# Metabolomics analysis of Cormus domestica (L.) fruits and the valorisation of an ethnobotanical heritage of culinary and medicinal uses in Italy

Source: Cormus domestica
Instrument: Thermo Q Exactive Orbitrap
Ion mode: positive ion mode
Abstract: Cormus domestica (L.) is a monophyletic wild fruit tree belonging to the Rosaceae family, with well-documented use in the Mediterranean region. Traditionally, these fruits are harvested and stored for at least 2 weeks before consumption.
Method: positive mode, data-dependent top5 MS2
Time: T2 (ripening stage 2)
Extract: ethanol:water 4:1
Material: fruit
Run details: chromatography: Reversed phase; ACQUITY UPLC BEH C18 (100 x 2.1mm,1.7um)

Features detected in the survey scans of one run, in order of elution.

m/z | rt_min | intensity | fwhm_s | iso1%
157.083 | 0.88 | 2.2e6 | 11 | -
99.080 | 0.88 | 1.5e6 | 50 | -
198.073 | 0.88 | 1.1e6 | 11 | -
379.121 | 0.88 | 8.4e5 | 10 | -
132.065 | 0.90 | 1.0e6 | 11 | -
257.063 | 0.91 | 1.6e6 | 8 | 18
263.110 | 0.91 | 1.3e6 | 14 | -
149.961 | 0.91 | 1.1e6 | 14 | -
154.047 | 0.91 | 8.3e5 | 12 | -
307.011 | 0.91 | 7.2e5 | 5 | -
85.065 | 0.92 | 5.6e6 | 13 | -
166.071 | 0.92 | 3.0e6 | 11 | -
159.013 | 0.92 | 1.8e6 | 16 | -
273.094 | 0.92 | 1.7e6 | 19 | -
169.013 | 0.92 | 1.7e6 | 7 | -
134.996 | 0.92 | 9.2e5 | 16 | -
163.976 | 0.94 | 3.4e6 | 14 | -
149.081 | 0.94 | 3.3e6 | 12 | -
149.044 | 0.94 | 3.1e6 | 19 | -
116.986 | 0.94 | 1.9e6 | 19 | -
132.958 | 0.94 | 1.6e6 | 19 | -
150.969 | 0.94 | 1.1e6 | 18 | -
198.047 | 0.94 | 8.9e5 | 13 | -
125.039 | 0.94 | 8.1e5 | 15 | -
243.047 | 0.94 | 7.9e5 | 12 | -
120.981 | 0.94 | 7.6e5 | 16 | -
111.023 | 0.94 | 7.4e5 | 19 | -
407.116 | 0.95 | 1.3e6 | 9 | -
194.084 | 0.95 | 1.1e6 | 13 | -
317.084 | 0.96 | 2.5e6 | 21 | -
201.109 | 0.96 | 9.3e5 | 23 | -
301.089 | 0.97 | 5.0e6 | 18 | 10
198.994 | 0.99 | 7.5e6 | 9 | 5
289.062 | 0.99 | 3.1e6 | 8 | -
202.990 | 0.99 | 2.5e6 | 10 | -
197.995 | 0.99 | 2.2e6 | 9 | -
291.059 | 0.99 | 1.8e6 | 9 | 27
243.057 | 0.99 | 1.7e6 | 8 | -
201.073 | 0.99 | 1.5e6 | 27 | -
147.049 | 0.99 | 1.4e6 | 5 | -
237.063 | 0.99 | 1.1e6 | 9 | -
245.053 | 0.99 | 9.4e5 | 8 | -
147.033 | 0.99 | 8.5e5 | 9 | -
279.033 | 0.99 | 7.4e5 | 8 | -
169.062 | 1.00 | 2.3e6 | 8 | 17
168.088 | 1.00 | 1.7e6 | 7 | -
214.096 | 1.00 | 1.4e6 | 6 | -
181.143 | 1.00 | 1.3e6 | 6 | -
147.094 | 1.00 | 1.3e6 | 7 | -
163.069 | 1.00 | 1.0e6 | 7 | -
352.081 | 1.00 | 9.8e5 | 6 | -
140.034 | 1.00 | 7.4e5 | 10 | -
204.123 | 1.00 | 7.3e5 | 15 | -
165.070 | 1.00 | 7.2e5 | 9 | -
315.055 | 1.00 | 7.1e5 | 9 | -
206.102 | 1.01 | 6.0e6 | 12 | 11
281.068 | 1.01 | 5.5e6 | 9 | 11
203.091 | 1.01 | 4.0e6 | 12 | 10
213.088 | 1.01 | 2.9e6 | 7 | 20
251.107 | 1.01 | 1.6e6 | 9 | -
126.062 | 1.01 | 1.4e6 | 9 | -
199.993 | 1.01 | 1.1e6 | 9 | -
124.966 | 1.01 | 8.7e5 | 9 | -
271.039 | 1.01 | 8.2e5 | 8 | -
271.065 | 1.01 | 7.3e5 | 8 | -
143.107 | 1.01 | 6.9e5 | 33 | -
191.091 | 1.03 | 6.6e6 | 13 | -
315.128 | 1.03 | 4.5e6 | 8 | 14
190.029 | 1.03 | 2.6e6 | 9 | -
234.055 | 1.03 | 2.6e6 | 9 | -
249.118 | 1.03 | 2.5e6 | 9 | 13
171.065 | 1.03 | 2.4e6 | 4 | -
205.101 | 1.03 | 2.0e6 | 9 | -
350.066 | 1.03 | 1.4e6 | 6 | -
245.042 | 1.03 | 1.1e6 | 8 | -
168.054 | 1.03 | 9.7e5 | 10 | -
146.041 | 1.03 | 7.2e5 | 9 | -
235.063 | 1.04 | 6.0e6 | 9 | 8
280.060 | 1.04 | 5.9e6 | 9 | -
119.054 | 1.04 | 5.9e6 | 9 | -
110.049 | 1.04 | 4.5e6 | 8 | -
117.056 | 1.04 | 1.6e6 | 8 | -
312.165 | 1.04 | 9.8e5 | 15 | -
101.043 | 1.04 | 8.6e5 | 8 | -
340.196 | 1.04 | 8.4e5 | 10 | -
139.033 | 1.04 | 8.0e5 | 8 | -
154.084 | 1.04 | 6.8e5 | 8 | -
232.003 | 1.04 | 6.7e5 | 9 | -
331.079 | 1.05 | 2.6e6 | 25 | 15
257.086 | 1.05 | 2.0e6 | 9 | -
284.134 | 1.05 | 1.8e6 | 9 | -
217.107 | 1.05 | 1.6e6 | 9 | -
424.217 | 1.05 | 1.4e6 | 9 | -
302.086 | 1.05 | 1.2e6 | 6 | -
292.024 | 1.05 | 8.5e5 | 9 | -
235.047 | 1.05 | 8.4e5 | 8 | -
285.064 | 1.05 | 8.3e5 | 8 | -
148.039 | 1.05 | 7.2e5 | 15 | -
265.096 | 1.06 | 6.3e6 | 9 | 11
155.046 | 1.06 | 2.7e6 | 9 | -
